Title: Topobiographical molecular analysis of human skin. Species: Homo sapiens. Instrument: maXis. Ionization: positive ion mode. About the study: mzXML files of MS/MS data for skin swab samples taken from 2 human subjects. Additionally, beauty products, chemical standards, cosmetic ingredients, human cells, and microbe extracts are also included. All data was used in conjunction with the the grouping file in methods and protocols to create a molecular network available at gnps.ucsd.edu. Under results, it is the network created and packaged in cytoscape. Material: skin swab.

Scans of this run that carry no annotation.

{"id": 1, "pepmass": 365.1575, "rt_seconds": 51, "MZ": [109.1029, 141.1173, 175.1466, 235.0698, 243.1009, 251.2476, 285.2786, 286.2802], "rel": [769, 807, 769, 999, 654, 807, 807, 769]}

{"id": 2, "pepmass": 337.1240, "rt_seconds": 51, "MZ": [98.9567, 107.0526, 132.0567, 207.9400, 215.1312, 258.9894, 289.1433, 335.1237], "rel": [487, 512, 463, 585, 560, 560, 585, 999]}

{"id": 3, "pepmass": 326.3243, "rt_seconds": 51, "MZ": [95.0923, 109.0987, 111.0741, 139.1122, 177.1600, 195.1782, 226.9566, 267.2692, 269.2737, 285.2781, 286.2800, 287.2832, 303.2933, 304.2941], "rel": [56, 71, 58, 68, 90, 56, 56, 151, 100, 999, 270, 85, 146, 90]}

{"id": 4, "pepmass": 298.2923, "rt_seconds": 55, "MZ": [96.0884, 103.0764, 109.0988, 118.1008, 143.1058, 151.1476, 153.1265, 177.0886, 182.0626, 239.2355, 240.2400, 257.2481, 258.2501, 275.2566], "rel": [129, 135, 132, 77, 65, 68, 68, 77, 68, 335, 108, 999, 332, 369]}

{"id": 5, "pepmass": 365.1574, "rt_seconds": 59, "MZ": [141.1290, 149.0211, 151.0032, 183.1021, 243.1009, 286.9532, 318.9301, 342.1025], "rel": [769, 730, 922, 999, 615, 730, 845, 769]}

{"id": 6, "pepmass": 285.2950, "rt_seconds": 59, "MZ": [97.0654, 97.0986, 103.0763, 117.0903, 121.1023, 149.1320, 159.1376, 165.1631, 187.1715, 195.1704, 209.1871, 225.0885, 247.2377, 283.1425], "rel": [442, 615, 730, 576, 519, 653, 480, 480, 500, 480, 615, 557, 730, 999]}

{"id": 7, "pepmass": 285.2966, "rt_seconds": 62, "MZ": [103.0773, 111.0826, 113.1350, 125.0923, 135.1161, 145.1212, 150.1382, 158.1239, 168.1455, 171.1675, 173.1509, 187.1694, 241.9073, 243.2317], "rel": [577, 977, 555, 577, 932, 999, 577, 888, 555, 577, 777, 621, 555, 555]}

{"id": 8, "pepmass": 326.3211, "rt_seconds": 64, "MZ": [97.0652, 103.0766, 111.0804, 123.1174, 137.1308, 141.0087, 177.1626, 201.1868, 267.2659, 268.2714, 285.0201, 285.2774, 286.2820, 303.2856], "rel": [64, 55, 55, 88, 79, 57, 81, 72, 235, 72, 57, 999, 195, 116]}

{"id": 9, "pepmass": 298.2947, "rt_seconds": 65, "MZ": [95.0858, 97.0993, 109.1015, 117.0912, 123.1153, 137.1327, 159.1353, 173.1544, 239.2354, 240.2393, 257.2473, 258.2516, 275.2573, 276.2608], "rel": [42, 36, 58, 36, 42, 65, 37, 33, 177, 71, 999, 240, 195, 63]}

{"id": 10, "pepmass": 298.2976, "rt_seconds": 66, "MZ": [103.0739, 117.0929, 123.1203, 137.1308, 139.1111, 187.1672, 190.9622, 219.2094, 239.2366, 257.2464, 258.2495, 259.2537, 275.2607, 276.2707], "rel": [113, 122, 138, 61, 66, 75, 64, 64, 213, 999, 232, 72, 269, 91]}

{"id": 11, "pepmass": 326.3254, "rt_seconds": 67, "MZ": [95.0834, 109.0983, 123.1166, 141.1608, 165.1644, 195.1778, 215.1999, 249.2564, 265.2498, 267.2664, 268.2733, 285.2786, 286.2809, 303.2882], "rel": [29, 31, 33, 45, 35, 27, 26, 32, 41, 158, 27, 999, 140, 144]}

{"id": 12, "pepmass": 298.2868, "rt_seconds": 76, "MZ": [95.0862, 103.0762, 138.1361, 139.1497, 175.1492, 187.1696, 202.1948, 207.1094, 239.2352, 257.2475, 258.1773, 258.2522, 275.2573, 276.2603], "rel": [80, 139, 90, 116, 80, 76, 93, 90, 216, 999, 76, 236, 272, 156]}

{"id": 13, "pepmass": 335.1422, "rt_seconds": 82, "MZ": [105.0342, 137.0680, 150.0625, 167.0695, 276.2247, 333.2343], "rel": [420, 500, 999, 526, 578, 420]}

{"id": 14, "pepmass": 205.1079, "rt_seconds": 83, "MZ": [91.0521, 115.0519, 117.0563, 118.0651, 130.0656, 142.0627, 143.0727, 144.0809, 146.0597, 159.0914, 170.0608, 186.9542, 188.0714, 189.0743], "rel": [31, 55, 110, 66, 44, 48, 46, 68, 241, 101, 51, 30, 999, 172]}

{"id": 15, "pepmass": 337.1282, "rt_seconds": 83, "MZ": [150.0618, 155.1406, 167.0722, 188.0776, 277.0878, 319.0795, 335.1290, 335.1917, 335.2205], "rel": [389, 370, 481, 389, 407, 352, 999, 407, 259]}

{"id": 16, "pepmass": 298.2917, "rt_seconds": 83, "MZ": [97.1005, 101.0603, 103.0769, 107.0855, 111.1140, 117.0910, 131.1126, 133.0846, 174.1588, 233.2203, 239.2393, 257.2478, 258.2514, 275.2556], "rel": [73, 76, 113, 67, 67, 98, 67, 61, 73, 70, 140, 999, 315, 217]}

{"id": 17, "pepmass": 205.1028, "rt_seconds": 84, "MZ": [91.0540, 105.0686, 115.0530, 117.0565, 118.0638, 125.0981, 130.0642, 132.0813, 143.0715, 146.0597, 170.0872, 176.9775, 188.0695, 189.0759], "rel": [72, 75, 219, 115, 128, 72, 119, 156, 78, 400, 84, 112, 999, 122]}

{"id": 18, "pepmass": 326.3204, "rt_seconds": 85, "MZ": [109.1018, 117.0885, 131.0989, 165.1632, 173.1528, 249.2570, 265.2569, 267.2656, 268.2642, 285.2774, 286.2808, 287.2855, 303.2861, 304.2930], "rel": [109, 49, 51, 47, 47, 69, 67, 129, 77, 999, 368, 79, 146, 79]}

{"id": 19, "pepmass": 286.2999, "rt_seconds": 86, "MZ": [103.0749, 109.1037, 111.1119, 135.1152, 149.1323, 171.1364, 173.1535, 177.1655, 187.1708, 201.1867, 215.2002, 233.2051, 243.2324, 266.2580], "rel": [844, 464, 591, 605, 661, 394, 928, 520, 703, 450, 577, 450, 999, 394]}

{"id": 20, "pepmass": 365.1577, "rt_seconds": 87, "MZ": [125.0981, 206.0380, 231.0998, 243.1010, 272.0836, 282.0642, 285.1781, 285.2719, 301.1521, 305.1329, 322.2053, 349.2888], "rel": [787, 575, 727, 999, 636, 575, 666, 666, 575, 575, 727, 606]}

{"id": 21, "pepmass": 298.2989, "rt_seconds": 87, "MZ": [103.0754, 109.0989, 118.0986, 137.1317, 143.0868, 145.1236, 149.1305, 159.1360, 165.1607, 226.1368, 239.2350, 257.2476, 258.2520, 275.2584], "rel": [50, 52, 48, 73, 52, 55, 48, 50, 63, 55, 120, 999, 212, 325]}

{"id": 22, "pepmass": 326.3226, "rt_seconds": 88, "MZ": [109.1014, 111.1182, 125.1303, 139.1123, 150.1374, 215.2001, 249.2565, 265.2621, 267.2676, 268.2732, 285.2781, 286.2812, 287.2823, 303.2910], "rel": [48, 52, 50, 56, 48, 55, 40, 51, 68, 46, 999, 212, 49, 113]}

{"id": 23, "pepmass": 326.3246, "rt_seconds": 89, "MZ": [95.0856, 123.1137, 135.1175, 149.1281, 153.1595, 201.1777, 215.1972, 265.2484, 267.2681, 268.2704, 285.2783, 286.2811, 303.2889, 304.2928], "rel": [43, 60, 41, 41, 47, 84, 50, 43, 146, 63, 999, 284, 241, 69]}

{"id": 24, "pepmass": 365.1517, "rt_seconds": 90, "MZ": [115.0740, 123.0761, 147.0498, 149.0164, 243.0962, 251.0997, 287.8906], "rel": [524, 524, 549, 625, 999, 475, 524]}

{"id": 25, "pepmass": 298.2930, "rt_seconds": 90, "MZ": [115.0740, 139.1217, 178.1671, 201.1825, 204.0565, 239.2360, 240.2466, 255.2151, 257.2477, 258.2501, 259.2566, 274.9145, 275.2572, 276.2659], "rel": [52, 52, 52, 84, 52, 192, 98, 61, 999, 230, 63, 80, 235, 91]}

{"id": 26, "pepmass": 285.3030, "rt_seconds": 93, "MZ": [101.0583, 103.0758, 111.1119, 117.0898, 123.1167, 125.0958, 131.1067, 149.1306, 187.1665, 195.1724, 201.1829, 215.1966, 223.2148, 247.2456], "rel": [508, 999, 573, 606, 606, 540, 671, 704, 524, 639, 737, 934, 524, 852]}

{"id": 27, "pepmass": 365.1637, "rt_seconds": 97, "MZ": [95.0892, 151.0351, 168.8629, 244.0984, 267.2743, 285.2787, 363.1859], "rel": [961, 923, 769, 884, 731, 999, 615]}

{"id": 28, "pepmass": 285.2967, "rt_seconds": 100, "MZ": [89.0579, 95.0835, 103.0754, 107.0814, 109.1018, 115.0746, 121.1004, 131.1055, 139.1475, 149.1298, 159.1361, 187.1693, 215.1987, 266.2548], "rel": [518, 481, 734, 657, 518, 544, 758, 531, 481, 657, 670, 999, 594, 493]}

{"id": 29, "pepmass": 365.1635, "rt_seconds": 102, "MZ": [107.0609, 243.0993, 285.2755, 292.9626, 320.1850, 349.2851, 363.1153], "rel": [807, 961, 999, 769, 807, 923, 769]}

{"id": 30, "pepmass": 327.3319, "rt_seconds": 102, "MZ": [95.0836, 103.0761, 110.0311, 131.1103, 135.1175, 139.1123, 185.1531, 267.2676, 285.2777, 286.2801, 287.2871, 303.0839, 303.2885, 311.0058], "rel": [71, 77, 68, 71, 65, 82, 85, 233, 999, 380, 85, 71, 177, 77]}

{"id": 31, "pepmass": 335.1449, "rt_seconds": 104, "MZ": [105.0300, 149.0593, 150.0644, 151.0621, 224.0460, 297.0983], "rel": [404, 999, 617, 404, 468, 404]}

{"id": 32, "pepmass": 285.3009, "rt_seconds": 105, "MZ": [103.0719, 109.1009, 121.1003, 139.1112, 145.1219, 149.1364, 171.0972, 173.1544, 181.1625, 187.1695, 201.1857, 215.2000, 247.2363, 265.2584], "rel": [999, 894, 915, 770, 666, 687, 791, 749, 707, 687, 832, 603, 520, 811]}

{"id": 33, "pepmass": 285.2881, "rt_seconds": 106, "MZ": [95.0855, 101.0564, 103.0769, 121.0998, 123.1182, 125.0947, 129.0899, 139.1118, 159.1395, 173.1534, 205.1800, 215.1990, 243.2303, 247.2433], "rel": [594, 999, 912, 753, 478, 550, 507, 579, 536, 637, 478, 912, 797, 666]}

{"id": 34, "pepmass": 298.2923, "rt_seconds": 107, "MZ": [95.0835, 97.0634, 97.1032, 109.1009, 113.1309, 145.1237, 168.1482, 215.2061, 239.2337, 240.2413, 257.2466, 258.2479, 259.0633, 275.2558], "rel": [68, 55, 63, 83, 68, 111, 55, 63, 161, 88, 999, 280, 58, 323]}

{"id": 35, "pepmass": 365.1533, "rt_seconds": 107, "MZ": [111.1141, 235.9580, 251.0369, 263.0820, 275.1587, 285.2788, 287.0919, 299.1270, 301.8980, 326.9766, 363.2558], "rel": [999, 888, 703, 740, 703, 851, 740, 740, 740, 814, 703]}

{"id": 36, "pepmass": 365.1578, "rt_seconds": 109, "MZ": [149.0213, 214.0655, 243.0957, 339.7976], "rel": [888, 999, 592, 777]}

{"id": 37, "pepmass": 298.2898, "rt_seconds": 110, "MZ": [105.0308, 109.1011, 111.0806, 135.1107, 173.1503, 177.1496, 181.1625, 205.1402, 239.2389, 257.2475, 258.2480, 275.2572, 276.2578, 296.1224], "rel": [46, 89, 54, 48, 50, 52, 48, 50, 193, 999, 141, 366, 123, 48]}

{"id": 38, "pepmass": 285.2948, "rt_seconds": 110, "MZ": [97.0976, 103.0756, 107.0839, 111.0851, 111.1155, 117.0888, 129.0933, 145.1249, 163.1489, 201.2124, 215.2030, 221.2219, 265.1433, 267.2648], "rel": [312, 999, 337, 287, 537, 524, 500, 287, 325, 312, 375, 300, 450, 450]}

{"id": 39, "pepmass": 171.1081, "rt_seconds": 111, "MZ": [90.9004, 109.0998, 113.0653, 125.0558, 126.0628, 131.0534, 139.0349, 141.0551, 142.0580, 150.0131, 151.0376, 151.0743, 153.0060, 169.0507], "rel": [298, 313, 433, 298, 313, 328, 328, 865, 313, 328, 343, 313, 373, 999]}

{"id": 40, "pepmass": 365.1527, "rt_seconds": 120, "MZ": [186.0708, 207.9888, 230.0673, 285.2816, 324.1603], "rel": [703, 777, 999, 518, 740]}

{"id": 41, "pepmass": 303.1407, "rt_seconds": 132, "MZ": [94.0412, 111.1182, 115.1124, 122.0374, 128.0641, 137.0600, 138.0649, 153.1241, 153.1527, 253.0884, 271.1087, 285.2705, 286.2905, 287.0411], "rel": [113, 77, 84, 421, 84, 999, 128, 77, 102, 106, 84, 128, 80, 80]}

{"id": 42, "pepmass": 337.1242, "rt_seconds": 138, "MZ": [137.0612, 147.0645, 188.0650, 189.0686, 233.1687, 268.0681, 319.2856, 322.1589], "rel": [500, 906, 999, 687, 625, 812, 593, 656]}

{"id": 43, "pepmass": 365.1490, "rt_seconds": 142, "MZ": [126.0516, 147.0642, 182.0679, 214.9243, 243.1024, 269.0422, 290.0874, 346.2004, 349.1624, 349.2072, 351.1323, 363.1570], "rel": [478, 478, 413, 434, 999, 413, 413, 434, 413, 413, 391, 630]}

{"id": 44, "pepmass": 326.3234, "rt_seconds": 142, "MZ": [107.0485, 111.1147, 121.1004, 123.1153, 127.1477, 181.1623, 237.0922, 259.0120, 265.2511, 267.2665, 285.2778, 286.2804, 287.2817, 303.2890], "rel": [70, 67, 67, 98, 97, 49, 55, 47, 51, 167, 999, 320, 62, 290]}

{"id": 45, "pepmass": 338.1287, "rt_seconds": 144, "MZ": [98.9746, 147.0811, 175.1099, 239.2389, 241.0547, 257.2502, 259.0887, 293.1328, 305.1329, 320.1068, 333.0585, 335.2063, 336.0914], "rel": [768, 615, 845, 576, 999, 691, 845, 806, 730, 730, 845, 884, 730]}

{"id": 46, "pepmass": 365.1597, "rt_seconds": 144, "MZ": [155.1060, 243.1010, 272.0081, 277.0150, 312.1568, 316.0221, 343.0891, 363.2101], "rel": [574, 999, 474, 624, 500, 549, 500, 375]}

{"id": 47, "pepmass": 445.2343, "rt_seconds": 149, "MZ": [135.0852, 146.0648, 147.1149, 149.0941, 159.1184, 160.1228, 195.0336, 196.0929, 247.1306, 249.0405, 249.0812, 265.1440, 266.1493, 385.1286], "rel": [79, 79, 79, 73, 82, 76, 86, 70, 113, 76, 73, 999, 250, 89]}

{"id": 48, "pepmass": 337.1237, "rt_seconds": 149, "MZ": [137.0623, 164.9308, 169.0672, 187.1110, 195.1141, 203.0553, 237.9870, 239.2462, 255.1040, 273.2556, 299.1991, 315.1110, 335.1229], "rel": [730, 845, 999, 768, 768, 960, 883, 730, 730, 768, 730, 845, 576]}

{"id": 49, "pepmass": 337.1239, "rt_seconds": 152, "MZ": [112.1096, 147.0690, 188.0993, 250.0830, 256.1592, 259.1334, 260.0784, 272.0998, 279.0437, 303.1563, 312.6627, 321.1781, 335.1282, 335.1733], "rel": [678, 785, 892, 928, 678, 713, 999, 856, 713, 678, 713, 678, 535, 678]}

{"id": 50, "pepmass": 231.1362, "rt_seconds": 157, "MZ": [111.0435, 115.0377, 129.0530, 137.0657, 155.0440, 155.0690, 157.0879, 173.0792, 193.0920, 194.1239, 199.0957, 213.1064, 217.1063, 223.0915], "rel": [141, 45, 69, 51, 43, 77, 51, 354, 45, 51, 124, 47, 999, 51]}

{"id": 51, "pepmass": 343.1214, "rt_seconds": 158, "MZ": [105.0339, 123.0429, 127.0406, 163.0752, 164.0786, 181.0495, 182.0502, 201.0655, 228.0631, 236.0798, 250.0735, 309.1026, 325.0885, 341.1866], "rel": [372, 103, 87, 999, 247, 820, 190, 95, 91, 95, 106, 103, 103, 194]}

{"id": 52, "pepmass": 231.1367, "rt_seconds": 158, "MZ": [105.0320, 111.0435, 111.0783, 129.0536, 155.0715, 156.0010, 156.1376, 173.0804, 184.1666, 185.1687, 199.0930, 213.1064, 216.0156, 217.1063], "rel": [38, 100, 42, 42, 239, 38, 42, 408, 69, 42, 58, 44, 40, 999]}

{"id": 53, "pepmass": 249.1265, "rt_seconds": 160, "MZ": [128.0633, 159.0780, 160.0429, 185.0957, 187.0753, 189.0522, 189.0932, 193.0851, 199.0677, 201.0712, 203.9344, 217.1426, 232.1053, 247.2426], "rel": [275, 475, 287, 287, 487, 262, 462, 262, 287, 262, 262, 999, 325, 287]}

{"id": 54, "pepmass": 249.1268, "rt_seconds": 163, "MZ": [115.0542, 116.0607, 127.0535, 129.0694, 130.0765, 141.0691, 145.0626, 157.0651, 159.0769, 161.0967, 187.0761, 205.0830, 231.1012, 233.1212], "rel": [455, 333, 373, 658, 292, 406, 487, 455, 609, 382, 999, 308, 365, 292]}

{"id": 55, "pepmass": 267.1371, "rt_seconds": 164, "MZ": [99.0437, 109.1015, 129.0671, 153.0565, 159.0814, 161.9948, 173.0584, 187.0768, 205.0886, 219.1003, 231.0996, 249.1112, 250.1148, 265.1355], "rel": [73, 120, 90, 90, 76, 80, 80, 129, 83, 129, 80, 999, 252, 126]}

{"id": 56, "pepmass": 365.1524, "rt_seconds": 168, "MZ": [103.0527, 141.0961, 149.0285, 162.0683, 167.0681, 169.0490, 171.0453, 181.0526, 194.1460, 283.0634, 319.7225, 345.1930, 349.2143, 363.2553], "rel": [807, 884, 999, 730, 730, 730, 884, 730, 769, 807, 769, 884, 922, 730]}

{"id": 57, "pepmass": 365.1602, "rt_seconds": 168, "MZ": [110.0749, 143.0701, 146.0677, 153.0527, 167.0711, 201.1107, 223.1272, 234.1016, 244.8352, 267.2678, 288.0356, 321.0001, 322.2730, 363.1779], "rel": [689, 826, 654, 826, 999, 689, 654, 895, 964, 861, 723, 758, 654, 482]}

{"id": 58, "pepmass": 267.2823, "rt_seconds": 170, "MZ": [115.0511, 116.0640, 123.0805, 128.0610, 131.0465, 131.0647, 134.0496, 167.0841, 187.0767, 189.1253, 231.1058, 249.1113, 265.1033, 265.1389], "rel": [804, 305, 256, 475, 280, 268, 329, 451, 268, 488, 305, 621, 439, 999]}

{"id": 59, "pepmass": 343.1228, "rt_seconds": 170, "MZ": [105.0321, 106.0347, 137.0604, 155.0701, 163.0747, 177.1098, 181.0491, 182.0555, 199.0627, 295.1256, 325.0904, 327.1729, 341.1993, 341.2722], "rel": [328, 117, 243, 123, 662, 77, 999, 200, 203, 80, 248, 91, 103, 77]}

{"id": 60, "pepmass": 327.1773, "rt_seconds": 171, "MZ": [110.0373, 151.0767, 158.1090, 163.0755, 181.0531, 249.1520, 268.2813, 285.2797, 286.2824, 291.1924, 303.2908, 309.1237, 311.1354, 325.2011], "rel": [86, 107, 89, 96, 143, 93, 114, 999, 178, 136, 93, 100, 111, 111]}

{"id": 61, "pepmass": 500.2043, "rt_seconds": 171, "MZ": [125.0593, 138.0287, 153.0575, 181.0487, 182.0539, 237.9808, 241.0807, 283.1492, 296.9713, 303.0872, 325.0866, 326.0926, 343.0996, 344.1043], "rel": [69, 95, 122, 999, 114, 61, 61, 71, 61, 92, 190, 69, 196, 95]}

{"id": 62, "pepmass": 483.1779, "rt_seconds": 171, "MZ": [121.0399, 151.0415, 153.0544, 161.0247, 181.0494, 182.0500, 199.0607, 207.0593, 231.0643, 239.0875, 246.0874, 267.1602, 325.0909, 343.1063], "rel": [68, 91, 106, 63, 999, 108, 118, 86, 184, 63, 68, 98, 171, 176]}

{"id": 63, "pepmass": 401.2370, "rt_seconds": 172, "MZ": [180.0748, 181.0538, 183.1022, 185.1154, 188.0530, 203.0779, 211.0883, 239.0893, 240.0899, 251.1280, 259.0791, 277.0646, 302.0670, 381.0891], "rel": [56, 72, 56, 999, 54, 54, 56, 882, 86, 61, 54, 56, 61, 77]}

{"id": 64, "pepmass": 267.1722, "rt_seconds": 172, "MZ": [93.0703, 133.0593, 161.0574, 181.0944, 187.0819, 189.0905, 190.0623, 223.1302, 231.1028, 231.1348, 237.1013, 249.1109, 250.1159, 265.1422], "rel": [366, 329, 280, 280, 280, 268, 280, 293, 426, 268, 378, 987, 573, 999]}

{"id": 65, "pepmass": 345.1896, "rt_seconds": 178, "MZ": [105.0328, 122.0378, 133.0660, 137.0585, 137.0890, 163.0755, 164.0771, 164.1402, 177.0922, 181.0467, 185.1146, 186.1173, 295.1342, 328.1657], "rel": [93, 72, 50, 134, 30, 254, 63, 30, 106, 59, 999, 60, 41, 36]}

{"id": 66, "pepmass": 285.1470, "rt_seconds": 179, "MZ": [109.0614, 113.0589, 125.0961, 127.0558, 141.0866, 214.0635, 220.0788, 247.2408, 251.1319, 253.1358, 265.2111, 265.2599, 282.8059, 283.1178], "rel": [116, 116, 210, 131, 126, 110, 131, 194, 268, 210, 121, 247, 147, 999]}

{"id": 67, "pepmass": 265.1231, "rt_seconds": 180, "MZ": [115.0532, 171.1023, 173.0587, 174.0641, 189.1112, 190.0626, 192.0712, 203.0698, 205.0858, 217.0854, 223.0979, 227.1260, 245.1373, 247.0986], "rel": [568, 410, 780, 376, 479, 376, 281, 404, 999, 575, 301, 705, 363, 315]}

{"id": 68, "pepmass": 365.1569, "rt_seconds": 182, "MZ": [97.0633, 125.0558, 148.0447, 185.1174, 187.0973, 201.0515, 205.0802, 207.1041, 209.0626, 210.1592, 236.1398, 312.7155, 363.1457, 363.1864], "rel": [531, 446, 446, 659, 510, 468, 425, 425, 574, 425, 553, 468, 786, 999]}

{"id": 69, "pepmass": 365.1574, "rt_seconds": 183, "MZ": [147.0039, 167.0731, 174.1245, 177.1096, 185.1118, 196.0509, 231.1479, 236.1392, 255.1196, 271.1135, 328.1815, 331.2011, 362.6945, 363.1918], "rel": [381, 418, 399, 436, 490, 418, 454, 999, 399, 399, 472, 472, 399, 527]}

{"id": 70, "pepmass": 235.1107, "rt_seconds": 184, "MZ": [113.0250, 116.0656, 128.0602, 155.0679, 157.0257, 173.0830, 183.0860, 190.0704, 211.0911, 217.1059, 218.0835, 218.1151, 219.0358, 219.1388], "rel": [86, 94, 139, 290, 98, 224, 110, 90, 94, 999, 135, 106, 94, 90]}

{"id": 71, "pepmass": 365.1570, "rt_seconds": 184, "MZ": [101.0582, 105.0746, 128.0639, 141.0582, 168.0758, 177.0514, 187.1135, 191.1409, 216.1237, 227.0614, 243.0970, 280.1573, 362.2139, 363.2665], "rel": [633, 866, 666, 766, 699, 666, 699, 766, 699, 666, 999, 666, 766, 666]}

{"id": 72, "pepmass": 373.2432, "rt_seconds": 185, "MZ": [109.1015, 119.0843, 133.1020, 134.1021, 135.1165, 175.1501, 179.0674, 185.1162, 191.1436, 192.1469, 193.1619, 194.1610, 211.1693, 212.1730], "rel": [290, 126, 153, 123, 191, 129, 147, 488, 126, 138, 407, 155, 999, 197]}

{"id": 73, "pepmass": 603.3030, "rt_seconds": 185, "MZ": [171.0280, 209.0477, 211.0970, 227.0589, 245.0702, 263.0800, 267.1692, 357.2104, 365.1331, 388.1816, 414.2828, 415.1638, 416.1719, 417.1719], "rel": [107, 345, 172, 934, 335, 192, 94, 88, 85, 81, 81, 999, 329, 94]}

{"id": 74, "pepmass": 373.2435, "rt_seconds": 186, "MZ": [105.0706, 107.0848, 109.1004, 121.1003, 133.0983, 135.1167, 175.1465, 185.1171, 191.1407, 193.1595, 194.1637, 209.1567, 211.1702, 212.1721], "rel": [70, 58, 91, 70, 60, 165, 158, 98, 117, 325, 143, 55, 999, 124]}

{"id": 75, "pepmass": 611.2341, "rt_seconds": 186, "MZ": [129.0539, 153.0204, 177.0505, 179.0385, 195.0292, 201.0600, 285.0728, 303.0863, 304.0890, 338.1099, 345.1012, 413.1178, 431.1380, 567.0167], "rel": [169, 146, 113, 98, 116, 128, 101, 999, 255, 98, 139, 124, 128, 120]}

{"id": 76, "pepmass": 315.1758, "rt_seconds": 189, "MZ": [105.0315, 105.0705, 107.0499, 108.0497, 133.0649, 134.0670, 149.0212, 149.0589, 150.0629, 151.0424, 191.1055, 205.1229, 283.0981, 313.1668], "rel": [241, 124, 436, 120, 530, 140, 130, 999, 137, 127, 156, 127, 114, 182]}

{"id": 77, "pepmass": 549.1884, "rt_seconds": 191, "MZ": [145.8996, 181.0515, 183.0995, 208.0720, 267.1313, 307.1608, 337.1033, 338.1038, 403.2271, 432.2091, 463.9487, 501.1783, 509.9669, 528.0154], "rel": [282, 247, 258, 247, 247, 247, 999, 247, 270, 258, 258, 270, 258, 247]}

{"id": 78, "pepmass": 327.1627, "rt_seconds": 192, "MZ": [111.1161, 128.0662, 153.0846, 163.0731, 202.1100, 220.0699, 250.0924, 251.2113, 273.1849, 285.2784, 287.0443, 292.1633, 303.2954, 325.2014], "rel": [400, 383, 367, 416, 383, 450, 416, 483, 599, 999, 433, 383, 566, 899]}

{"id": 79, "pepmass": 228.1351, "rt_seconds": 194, "MZ": [105.0334, 111.9812, 136.0341, 141.0582, 149.0592, 150.0614, 151.1092, 167.1441, 173.0925, 183.1345, 185.9894, 207.0580, 211.0959, 226.1501], "rel": [413, 40, 49, 43, 999, 151, 43, 49, 40, 51, 68, 58, 77, 41]}

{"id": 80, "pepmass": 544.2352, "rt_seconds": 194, "MZ": [108.0278, 139.0419, 153.0565, 171.0648, 181.0488, 185.0783, 199.0583, 233.0769, 335.1819, 337.1013, 338.1075, 343.1041, 344.1043, 542.2985], "rel": [96, 124, 124, 134, 999, 155, 120, 168, 110, 731, 120, 488, 203, 96]}

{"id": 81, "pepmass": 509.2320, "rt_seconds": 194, "MZ": [137.0587, 154.0553, 165.0906, 181.0493, 182.0542, 199.0588, 215.0175, 215.1049, 233.0739, 301.0760, 301.1381, 320.0994, 325.0917, 343.1061], "rel": [88, 78, 65, 999, 188, 237, 65, 71, 68, 71, 75, 68, 208, 292]}

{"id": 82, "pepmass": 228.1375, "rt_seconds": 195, "MZ": [105.0335, 106.0366, 126.0561, 127.1141, 143.9967, 145.0172, 149.0590, 150.0634, 164.1529, 184.0720, 189.1288, 209.1587, 211.0652, 211.0941], "rel": [303, 37, 36, 33, 31, 33, 999, 58, 42, 31, 36, 33, 37, 102]}

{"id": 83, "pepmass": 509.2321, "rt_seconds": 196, "MZ": [138.0320, 140.0466, 141.0489, 153.0522, 157.0657, 171.0610, 181.0504, 182.0514, 199.0600, 201.0629, 233.0778, 325.0892, 326.0977, 343.1033], "rel": [89, 142, 104, 157, 62, 89, 999, 92, 276, 65, 154, 142, 70, 358]}

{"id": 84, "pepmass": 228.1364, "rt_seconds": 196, "MZ": [105.0331, 109.0697, 117.0014, 123.0430, 139.1123, 149.0602, 150.0623, 153.9567, 163.9390, 171.0298, 171.1052, 191.1410, 205.9638, 211.0957], "rel": [261, 24, 25, 25, 29, 999, 173, 24, 33, 24, 27, 28, 27, 74]}

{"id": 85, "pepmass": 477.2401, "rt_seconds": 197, "MZ": [190.0852, 205.0666, 210.0679, 211.0796, 219.0878, 223.0758, 224.0865, 233.0961, 235.1125, 267.1265, 267.1554, 279.1387, 297.1470, 298.1532], "rel": [132, 117, 143, 121, 154, 194, 165, 150, 143, 124, 220, 637, 999, 212]}

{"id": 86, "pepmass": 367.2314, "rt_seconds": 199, "MZ": [112.9511, 133.1006, 141.0914, 189.0605, 223.1302, 251.1255, 252.1292, 291.1652, 309.1696, 326.0423, 332.2208, 349.1959, 365.1391, 365.2282], "rel": [60, 63, 63, 75, 69, 180, 66, 153, 84, 60, 66, 72, 999, 87]}

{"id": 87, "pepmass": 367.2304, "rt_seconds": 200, "MZ": [129.0717, 133.0846, 243.0922, 249.0780, 251.1283, 265.1465, 267.1607, 291.1575, 309.1665, 321.1676, 331.2359, 350.2271, 365.1353, 365.1942], "rel": [72, 81, 78, 72, 225, 75, 91, 130, 234, 78, 88, 107, 999, 199]}

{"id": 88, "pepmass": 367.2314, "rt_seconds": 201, "MZ": [156.0732, 167.0774, 199.1168, 251.1235, 267.1120, 271.0647, 291.1517, 293.1401, 299.0409, 309.1700, 349.0696, 357.1316, 365.1357, 365.1895], "rel": [96, 66, 69, 327, 63, 63, 63, 63, 69, 138, 66, 69, 999, 174]}

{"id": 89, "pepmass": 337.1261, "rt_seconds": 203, "MZ": [103.0749, 121.1034, 145.0675, 179.0971, 236.0189, 243.0621, 247.1396, 249.0780, 257.2455, 279.1534, 306.0156, 308.1827, 309.1048, 335.1805], "rel": [250, 228, 217, 271, 337, 250, 315, 228, 228, 250, 228, 250, 282, 999]}

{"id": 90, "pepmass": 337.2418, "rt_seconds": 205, "MZ": [95.0873, 101.0603, 102.0661, 128.9949, 133.0845, 141.0701, 143.0725, 204.0082, 211.9847, 215.0350, 276.1222, 313.1093, 335.1437, 335.1821], "rel": [124, 142, 160, 177, 130, 136, 148, 148, 148, 142, 142, 130, 260, 999]}

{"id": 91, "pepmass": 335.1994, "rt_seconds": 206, "MZ": [107.0506, 127.0715, 150.0629, 151.0425, 239.0002, 276.9456, 279.0339, 297.0432, 299.1854, 306.0260, 325.1275, 328.7115, 333.1700, 333.2090], "rel": [636, 696, 999, 666, 666, 757, 666, 696, 666, 666, 727, 908, 817, 848]}
